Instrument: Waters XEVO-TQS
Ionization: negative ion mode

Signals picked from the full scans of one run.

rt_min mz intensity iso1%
14.27 337.188 1.9e6 -
14.32 365.035 2.5e6 -
14.32 134.695 2.3e6 -
14.32 339.941 2.2e6 -
14.32 327.266 2.0e6 -
14.36 337.060 2.3e6 -
14.36 178.422 2.1e6 -
14.40 225.797 2.8e6 -
14.40 268.882 2.0e6 -
14.45 221.572 3.1e6 -
14.45 169.715 2.3e6 -
14.45 169.907 2.1e6 -
14.49 169.395 2.2e6 -
14.49 170.996 1.7e6 -
14.54 200.701 3.3e6 -
14.54 150.445 3.2e6 -
14.54 327.010 2.8e6 -
14.54 128.037 2.1e6 -
14.54 364.779 1.9e6 -
14.58 299.162 2.3e6 -
14.58 180.279 2.1e6 -
14.62 225.541 3.3e6 -
14.62 479.363 2.7e6 -
14.62 298.394 2.5e6 -
14.67 479.427 3.4e6 -
14.80 297.498 2.6e6 -
14.80 312.926 2.4e6 -
